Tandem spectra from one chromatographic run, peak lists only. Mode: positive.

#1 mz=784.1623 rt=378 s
124.9997,36
184.0733,999
185.0761,263
186.0774,66
782.0595,35

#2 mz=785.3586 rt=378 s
184.0733,999
185.0762,316
186.0774,190
783.0651,39
783.5735,37

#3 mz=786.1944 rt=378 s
124.9996,24
184.0729,999
185.0761,360
186.0772,290
187.0801,49
784.5722,62

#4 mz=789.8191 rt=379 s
184.0724,145
185.0763,58
186.0774,47
478.3264,50
502.3312,35
526.3287,41
785.5759,484
786.5806,999

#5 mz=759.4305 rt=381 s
86.0978,32
125.0002,79
184.0733,999
184.8508,24
184.8633,38
184.9602,67
185.0754,288
496.3395,27
497.3429,32
757.1431,161

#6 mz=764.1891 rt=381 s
125.0003,21
184.0739,386
185.0760,109
579.5338,438
623.5035,999
759.5740,234

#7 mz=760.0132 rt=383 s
86.0980,29
125.0005,64
184.0739,999
185.0767,307
186.0781,27
757.1406,44

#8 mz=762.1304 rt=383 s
124.9995,44
184.0736,999
185.0762,308
186.0776,191
187.0801,29
759.5706,342
760.5761,131

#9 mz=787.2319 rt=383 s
184.0736,999
185.0765,303
186.0777,174
579.5356,642
768.5798,40
785.0778,37

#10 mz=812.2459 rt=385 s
184.0728,999
185.0761,357
186.0774,295
187.0809,56
627.5331,33
649.5184,557
790.5585,682
809.9902,38

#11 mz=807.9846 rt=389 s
124.9997,25
184.0736,999
522.3561,20
784.5851,33
805.9933,82

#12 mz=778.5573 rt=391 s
184.0733,79
339.2884,126
579.5343,245
625.5186,999
637.5181,107
758.5704,65
766.5400,299
778.5674,321

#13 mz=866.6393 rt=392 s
184.0732,123
778.5728,32
808.5855,999
866.6392,168

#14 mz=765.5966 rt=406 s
184.0725,243
185.0761,127
186.0768,146
187.0810,34
579.5350,57
580.5389,63
624.5137,14
760.5774,15
763.5922,87
765.5978,999

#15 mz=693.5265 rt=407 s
184.0747,38
552.5097,999
693.5266,171

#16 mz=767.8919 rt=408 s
184.0736,448
185.0763,138
186.0780,107
626.5224,49
760.5832,28
762.5947,32
763.5953,999

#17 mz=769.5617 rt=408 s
184.0734,599
185.0762,69
626.5264,32
627.5302,25
628.5388,88
760.5863,999
761.5901,871
762.5897,99
763.5953,307
767.5833,95

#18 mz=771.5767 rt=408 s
184.0733,690
185.0763,74
577.5202,34
599.5020,70
723.4957,104
760.5858,999
761.5895,407
762.5931,52
763.5930,38
769.5955,634

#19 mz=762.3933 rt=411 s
124.9997,26
184.0734,999
185.0762,330
186.0775,119
758.5659,33
760.1435,61

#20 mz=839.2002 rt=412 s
184.0727,514
185.0756,165
186.0774,84
762.5891,999
763.5867,47

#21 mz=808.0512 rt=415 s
124.9988,38
184.0735,999
185.0763,36
524.3694,33
603.5316,38
625.5154,74
749.5106,107
786.6003,753
787.6050,445
788.6098,209

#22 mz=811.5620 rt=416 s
86.0979,31
125.0004,76
184.0735,999
184.8512,29
184.8650,30
184.9604,64
185.0758,300
524.3713,22
525.3752,36
809.0079,207

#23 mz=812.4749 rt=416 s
125.0001,35
184.0737,999
185.0766,373
186.0782,138
810.0048,100

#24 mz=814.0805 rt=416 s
125.0000,33
184.0737,999
185.0765,317
186.0778,195
187.0808,22
811.0106,20

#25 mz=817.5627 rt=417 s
184.0733,214
185.0766,74
186.0772,54
506.3603,25
813.6111,999
814.6157,595

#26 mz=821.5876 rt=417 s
184.0735,582
506.3653,87
649.5150,135
773.5083,153
810.6030,999
811.6073,279
813.6150,317
814.6198,151
817.5901,66
817.6251,67

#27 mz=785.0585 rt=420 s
124.9999,20
184.0732,999
185.0764,74
299.0619,75
344.9768,20
503.1091,30
519.1371,26
536.1629,79

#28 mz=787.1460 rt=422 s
86.0976,34
124.9998,77
184.0728,999
184.9600,44
185.0752,172
524.3694,24
784.0761,35
785.0811,81

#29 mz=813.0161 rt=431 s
86.0977,21
125.0000,49
184.0735,999
184.9606,24
185.0758,69
810.0131,58
810.6012,36
811.0114,22

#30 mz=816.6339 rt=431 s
124.9997,21
184.0736,504
185.0765,76
186.0780,41
524.3704,15
757.5144,12
758.5689,15
812.6151,329
813.6213,194
816.6306,999

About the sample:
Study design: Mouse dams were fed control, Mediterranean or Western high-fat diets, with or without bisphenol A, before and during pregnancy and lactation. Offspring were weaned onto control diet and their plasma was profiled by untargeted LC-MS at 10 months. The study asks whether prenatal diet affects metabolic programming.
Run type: pooled QC
Project: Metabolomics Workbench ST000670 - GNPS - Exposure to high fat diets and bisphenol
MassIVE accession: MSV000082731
